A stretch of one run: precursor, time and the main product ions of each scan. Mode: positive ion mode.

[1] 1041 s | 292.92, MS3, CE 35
mz <- c(228.262, 261.318, 270.070, 275.173, 278.641, 279.315, 284.029, 284.769)
intensity <- c(4, 31, 80, 19, 21, 4, 100, 15)

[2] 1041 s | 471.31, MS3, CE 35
mz <- c(212.252, 305.806, 310.172, 326.492, 327.201, 337.342, 339.155, 342.291, 343.326, 408.213, 426.485, 435.413, 436.346, 437.289, 443.252, 453.305, 454.364)
intensity <- c(4, 3, 6, 3, 4, 3, 10, 5, 10, 5, 7, 15, 32, 4, 14, 100, 74)

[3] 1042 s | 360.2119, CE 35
mz <- c(148.045, 185.038, 213.110, 342.090)
intensity <- c(7, 18, 100, 2)

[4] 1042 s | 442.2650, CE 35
mz <- c(213.130, 230.164)
intensity <- c(6, 100)

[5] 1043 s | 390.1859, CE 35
mz <- c(147.962, 225.064, 243.086, 354.224, 372.191, 381.045)
intensity <- c(16, 4, 9, 15, 100, 2)

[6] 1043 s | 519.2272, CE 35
mz <- c(148.024, 194.911, 213.102, 215.169, 223.274, 224.898, 243.102, 259.181, 277.094, 326.347, 354.202, 372.243, 401.415, 403.209, 406.682, 437.298, 455.394, 470.927, 471.785, 483.228, 499.959, 501.169, 501.770)
intensity <- c(2, 2, 9, 4, 5, 30, 9, 59, 82, 6, 100, 66, 3, 3, 3, 5, 2, 11, 6, 38, 3, 69, 4)

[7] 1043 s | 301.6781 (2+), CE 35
mz <- c(132.059, 270.084, 278.711, 284.105, 292.878, 375.225, 471.360, 585.412)
intensity <- c(4, 5, 13, 13, 100, 7, 50, 2)

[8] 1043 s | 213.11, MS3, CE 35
mz <- c(185.083)
intensity <- c(100)

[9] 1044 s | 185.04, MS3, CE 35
mz <- c(71.996, 85.974, 100.023, 154.913, 156.752)
intensity <- c(4, 100, 6, 3, 14)

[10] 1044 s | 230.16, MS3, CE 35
mz <- c(69.858, 116.033, 133.028, 212.082, 213.077)
intensity <- c(6, 6, 24, 14, 100)

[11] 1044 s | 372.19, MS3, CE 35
mz <- c(129.781, 147.964, 196.723, 197.356, 224.961, 325.958, 354.097)
intensity <- c(7, 72, 8, 5, 62, 3, 100)

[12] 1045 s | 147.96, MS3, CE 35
mz <- c(130.063)
intensity <- c(100)

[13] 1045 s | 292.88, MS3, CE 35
mz <- c(132.193, 261.116, 270.011, 275.097, 278.655, 283.996, 284.792)
intensity <- c(2, 36, 87, 28, 18, 100, 8)

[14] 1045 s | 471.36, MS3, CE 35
mz <- c(244.984, 308.017, 339.280, 344.043, 353.352, 357.361, 426.514, 435.269, 436.393, 443.556, 453.255, 454.320)
intensity <- c(2, 9, 4, 4, 3, 9, 3, 5, 19, 18, 100, 72)

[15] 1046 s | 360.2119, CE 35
mz <- c(147.986, 185.030, 213.053)
intensity <- c(7, 19, 100)

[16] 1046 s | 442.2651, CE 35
mz <- c(230.082)
intensity <- c(100)

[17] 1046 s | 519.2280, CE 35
mz <- c(147.943, 195.220, 197.076, 225.005, 259.020, 276.988, 353.916, 372.087, 429.278, 483.195, 501.109)
intensity <- c(6, 3, 5, 43, 42, 100, 80, 15, 4, 22, 65)

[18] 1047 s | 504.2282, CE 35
mz <- c(146.966, 243.217, 244.116, 245.099, 260.229, 309.155, 312.198, 329.958, 358.180, 359.210, 389.481, 444.895, 468.493, 486.198, 487.519)
intensity <- c(18, 6, 3, 29, 56, 3, 4, 4, 100, 4, 3, 2, 4, 11, 3)

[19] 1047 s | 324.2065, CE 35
mz <- c(268.161)
intensity <- c(100)

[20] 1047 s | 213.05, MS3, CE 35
mz <- c(185.022)
intensity <- c(100)

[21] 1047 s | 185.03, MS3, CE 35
mz <- c(72.140, 85.958, 99.990, 156.921)
intensity <- c(8, 100, 8, 16)

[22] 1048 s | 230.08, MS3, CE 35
mz <- c(69.985, 115.992, 132.898, 194.083, 212.024, 213.125)
intensity <- c(6, 11, 25, 2, 8, 100)

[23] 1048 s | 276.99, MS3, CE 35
mz <- c(259.107)
intensity <- c(100)

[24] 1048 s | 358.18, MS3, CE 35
mz <- c(121.116, 245.027, 313.206, 329.988, 340.290)
intensity <- c(5, 100, 6, 27, 7)

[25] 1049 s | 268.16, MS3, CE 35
mz <- c(212.027, 252.095)
intensity <- c(100, 7)

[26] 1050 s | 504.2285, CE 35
mz <- c(147.125, 225.989, 245.033, 260.158, 267.323, 358.165, 364.939, 389.334, 468.393, 486.433, 497.904)
intensity <- c(7, 5, 13, 72, 3, 100, 13, 7, 8, 20, 5)

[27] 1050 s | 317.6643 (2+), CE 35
mz <- c(149.961, 201.073, 228.975, 229.735, 270.799, 293.847, 294.731, 308.880, 363.224, 374.676, 389.280, 406.249, 485.304)
intensity <- c(3, 28, 46, 3, 5, 6, 13, 64, 2, 3, 3, 100, 12)

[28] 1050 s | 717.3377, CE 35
mz <- c(261.320, 323.999, 358.231, 438.242, 455.094, 488.211, 489.022, 529.930, 567.409, 568.108, 598.994, 619.344, 699.568)
intensity <- c(54, 25, 35, 68, 44, 50, 20, 53, 100, 45, 63, 88, 67)

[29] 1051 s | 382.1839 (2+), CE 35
mz <- c(148.101, 152.046, 170.016, 201.078, 229.035, 251.442, 278.978, 294.770, 311.829, 340.116, 357.242, 358.311, 359.168, 364.291, 373.192, 373.901, 389.262, 406.361, 485.426, 489.069, 517.350, 519.629, 535.427, 536.510, 596.558, 598.224, 616.412, 658.310)
intensity <- c(6, 4, 9, 26, 38, 3, 3, 4, 3, 8, 4, 3, 5, 21, 57, 6, 3, 8, 3, 4, 3, 2, 100, 6, 6, 3, 39, 3)

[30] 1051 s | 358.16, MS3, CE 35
mz <- c(216.658, 244.998, 298.102, 311.977, 313.183, 329.961, 340.272)
intensity <- c(2, 100, 10, 6, 9, 14, 9)

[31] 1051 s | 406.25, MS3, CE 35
mz <- c(257.495, 260.244, 261.192, 277.983, 388.363)
intensity <- c(6, 100, 53, 70, 14)

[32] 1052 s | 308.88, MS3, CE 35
mz <- c(129.177, 133.031, 150.125, 169.367, 201.165, 211.071, 227.826, 229.001, 231.330, 237.821, 246.849, 261.524, 262.157, 263.095, 266.008, 277.028, 282.410, 284.688, 285.905, 294.301, 299.458, 300.264)
intensity <- c(12, 13, 45, 7, 36, 21, 9, 23, 27, 23, 30, 100, 27, 23, 16, 7, 24, 46, 42, 67, 42, 99)

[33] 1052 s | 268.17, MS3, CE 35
mz <- c(212.027, 252.092)
intensity <- c(100, 8)

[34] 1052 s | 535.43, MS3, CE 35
mz <- c(239.230, 240.215, 242.697, 257.006, 291.776, 352.209, 370.462, 371.425, 388.211, 389.189, 390.365, 407.132, 499.328, 500.476, 517.447)
intensity <- c(6, 22, 3, 11, 12, 2, 9, 11, 11, 100, 5, 60, 5, 14, 19)

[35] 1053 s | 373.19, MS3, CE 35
mz <- c(129.112, 148.047, 228.975, 260.272, 261.120, 262.137, 278.192, 312.097, 326.128, 331.888, 339.878, 350.557, 354.300, 355.758, 369.137)
intensity <- c(10, 27, 17, 13, 4, 29, 36, 23, 50, 5, 100, 64, 6, 40, 4)

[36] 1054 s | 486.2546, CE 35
mz <- c(183.143, 211.157, 212.989, 226.117, 241.055, 258.150, 259.063, 276.164, 321.289, 339.291, 357.343, 373.286, 399.381, 468.226, 469.390)
intensity <- c(4, 7, 3, 4, 21, 75, 41, 36, 4, 10, 2, 100, 2, 21, 6)

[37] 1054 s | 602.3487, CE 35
mz <- c(226.095, 243.205, 244.205, 294.044, 298.260, 342.085, 343.229, 355.206, 357.190, 358.339, 375.315, 425.689, 426.471, 436.344, 437.386, 439.302, 453.310, 454.328, 457.001, 471.435, 512.831, 521.460, 539.417, 556.445, 564.253, 566.618, 584.497, 585.459)
intensity <- c(22, 20, 45, 13, 14, 10, 47, 10, 15, 18, 36, 10, 10, 16, 15, 16, 46, 61, 23, 59, 10, 10, 10, 28, 10, 45, 89, 100)

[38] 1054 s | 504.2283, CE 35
mz <- c(146.993, 217.193, 243.219, 245.052, 260.160, 329.794, 340.225, 356.853, 358.174, 371.185, 399.145, 414.091, 457.951, 468.167, 469.371, 486.247, 487.143)
intensity <- c(15, 3, 5, 28, 77, 8, 2, 2, 100, 2, 2, 3, 3, 5, 7, 45, 7)

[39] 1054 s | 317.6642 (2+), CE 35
mz <- c(201.096, 228.974, 270.658, 276.201, 294.715, 298.918, 299.559, 308.853, 362.683, 374.761, 389.242, 406.326, 485.444, 529.371)
intensity <- c(29, 63, 3, 3, 15, 3, 2, 60, 2, 4, 5, 100, 12, 3)

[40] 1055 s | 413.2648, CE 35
mz <- c(170.930, 188.960, 203.174, 266.275, 282.977, 284.131, 301.241, 345.136, 354.843, 377.031, 385.056, 395.079, 396.122, 404.793)
intensity <- c(5, 4, 3, 5, 2, 8, 100, 3, 3, 3, 3, 12, 6, 8)

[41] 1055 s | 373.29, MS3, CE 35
mz <- c(214.822, 226.166, 276.280, 355.305, 356.319)
intensity <- c(94, 100, 16, 23, 79)

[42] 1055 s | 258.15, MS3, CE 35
mz <- c(82.968, 129.066, 212.149, 213.186, 240.199)
intensity <- c(16, 39, 83, 3, 100)

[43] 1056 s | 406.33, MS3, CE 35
mz <- c(128.999, 215.119, 222.147, 239.168, 240.186, 243.127, 257.174, 260.163, 261.145, 278.183, 358.347, 370.571, 371.396, 389.096)
intensity <- c(5, 3, 4, 11, 15, 5, 5, 93, 76, 100, 2, 6, 4, 25)

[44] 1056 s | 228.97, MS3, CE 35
mz <- c(201.098)
intensity <- c(100)

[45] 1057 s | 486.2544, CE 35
mz <- c(195.087, 211.043, 226.119, 241.076, 258.092, 259.141, 276.183, 321.169, 339.210, 373.229, 440.326, 451.160, 468.310, 469.363)
intensity <- c(4, 12, 6, 12, 74, 58, 28, 6, 13, 100, 3, 2, 18, 8)

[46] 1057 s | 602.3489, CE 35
mz <- c(226.060, 244.054, 261.197, 308.193, 310.129, 325.181, 339.194, 343.258, 357.229, 358.104, 375.031, 391.186, 411.339, 426.419, 435.148, 436.423, 443.292, 453.275, 454.378, 471.188, 474.431, 484.100, 489.316, 556.395, 566.310, 567.503, 584.414, 585.477)
intensity <- c(10, 39, 9, 9, 11, 37, 16, 32, 29, 20, 42, 8, 15, 16, 8, 38, 22, 29, 73, 69, 18, 33, 35, 13, 9, 45, 86, 100)

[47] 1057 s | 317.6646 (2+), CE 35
mz <- c(150.015, 201.150, 228.978, 229.692, 261.949, 284.985, 294.656, 295.331, 308.970, 363.511, 389.377, 406.267, 485.376, 503.316)
intensity <- c(4, 24, 54, 3, 5, 3, 16, 5, 38, 3, 3, 100, 9, 2)

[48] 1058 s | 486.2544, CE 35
mz <- c(184.140, 211.146, 213.102, 223.129, 225.977, 240.107, 241.075, 242.103, 258.135, 259.080, 260.200, 276.143, 277.283, 321.328, 339.322, 340.225, 355.261, 356.255, 357.222, 373.249, 374.332, 383.316, 442.539, 454.659, 467.351, 468.353, 469.267, 470.325)
intensity <- c(2, 14, 4, 4, 7, 3, 27, 4, 85, 100, 22, 48, 15, 4, 15, 11, 4, 5, 2, 96, 76, 3, 3, 3, 2, 17, 20, 7)

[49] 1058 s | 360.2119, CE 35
mz <- c(148.025, 149.059, 185.134, 186.148, 213.013, 214.055, 247.288, 248.240, 304.342, 343.172)
intensity <- c(9, 3, 18, 14, 79, 100, 3, 2, 3, 9)

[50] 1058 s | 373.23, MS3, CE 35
mz <- c(165.120, 198.201, 226.138, 258.156, 259.038, 276.166, 338.282, 356.034, 356.640)
intensity <- c(4, 2, 100, 3, 9, 21, 2, 51, 3)

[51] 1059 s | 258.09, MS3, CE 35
mz <- c(82.916, 129.013, 148.070, 152.046, 212.199, 222.580, 240.190, 240.898)
intensity <- c(19, 42, 9, 3, 94, 2, 100, 6)

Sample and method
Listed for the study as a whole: food metagenome, blank sample
Acquired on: LTQ-FT (Thermo Fisher Scientific)
Sample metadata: food: Cheeses (processed); organism: food metagenome
Title: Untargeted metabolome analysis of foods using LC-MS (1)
